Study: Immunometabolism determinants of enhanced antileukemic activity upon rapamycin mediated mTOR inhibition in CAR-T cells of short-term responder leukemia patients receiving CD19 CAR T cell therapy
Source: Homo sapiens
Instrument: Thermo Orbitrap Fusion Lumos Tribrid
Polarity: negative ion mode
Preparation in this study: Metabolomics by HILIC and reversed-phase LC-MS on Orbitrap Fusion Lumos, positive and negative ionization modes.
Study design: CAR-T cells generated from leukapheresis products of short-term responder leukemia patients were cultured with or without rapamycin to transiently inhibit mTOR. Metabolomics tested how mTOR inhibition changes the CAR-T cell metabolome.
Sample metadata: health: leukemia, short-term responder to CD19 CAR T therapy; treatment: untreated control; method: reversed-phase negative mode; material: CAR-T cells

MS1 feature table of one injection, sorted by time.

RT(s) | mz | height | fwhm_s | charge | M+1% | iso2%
66 | 820.8074 | 4.0e6 | 3 | - | - | -
66 | 888.7944 | 3.9e6 | 3 | - | - | -
66 | 548.8582 | 3.6e6 | 3 | - | - | -
66 | 594.8643 | 2.9e6 | 2 | - | - | -
66 | 719.8589 | 1.8e6 | 3 | - | - | -
66 | 685.8651 | 1.6e6 | 3 | - | - | -
66 | 787.8460 | 1.5e6 | 2 | - | - | -
66 | 753.8525 | 1.5e6 | 3 | - | - | -
66 | 700.8057 | 1.2e6 | 3 | - | - | -
66 | 855.8329 | 1.1e6 | 2 | - | - | -
66 | 829.8269 | 1.1e6 | 3 | - | - | -
66 | 986.7917 | 7.6e5 | 4 | - | - | -
66 | 578.8688 | 1.1e7 | 3 | - | - | -
66 | 254.9264 | 9.8e6 | 3 | - | - | -
66 | 322.9139 | 9.3e6 | 3 | - | - | -
66 | 390.9011 | 8.1e6 | 3 | - | - | -
66 | 646.8567 | 7.5e6 | 3 | - | - | -
66 | 458.8890 | 7.4e6 | 3 | - | - | -
66 | 526.8761 | 5.9e6 | 3 | - | - | -
66 | 714.8438 | 5.4e6 | 3 | - | - | -
66 | 782.8310 | 4.0e6 | 3 | - | - | -
66 | 232.9445 | 3.5e6 | 3 | - | - | -
66 | 580.8664 | 3.2e6 | 3 | - | - | -
66 | 648.8542 | 2.3e6 | 3 | - | - | -
66 | 662.8303 | 2.3e6 | 3 | - | - | -
66 | 850.8180 | 2.2e6 | 2 | - | - | -
66 | 716.8418 | 1.9e6 | 3 | - | - | -
66 | 474.8627 | 1.5e6 | 3 | - | - | -
66 | 632.8188 | 1.3e6 | 3 | - | - | -
66 | 918.8049 | 1.3e6 | 3 | - | - | -
66 | 480.8708 | 1.2e6 | 3 | - | - | -
66 | 542.8501 | 1.2e6 | 3 | - | - | -
66 | 406.8755 | 1.2e6 | 3 | - | - | -
66 | 300.9320 | 9.9e5 | 3 | - | - | -
66 | 784.8296 | 9.5e5 | 3 | - | - | -
66 | 338.8878 | 9.4e5 | 3 | - | - | -
66 | 748.8359 | 8.5e5 | 3 | - | - | -
67 | 306.9192 | 1.7e7 | 2 | - | - | -
67 | 238.9317 | 1.3e7 | 2 | - | - | -
67 | 442.8942 | 1.2e7 | 3 | - | - | -
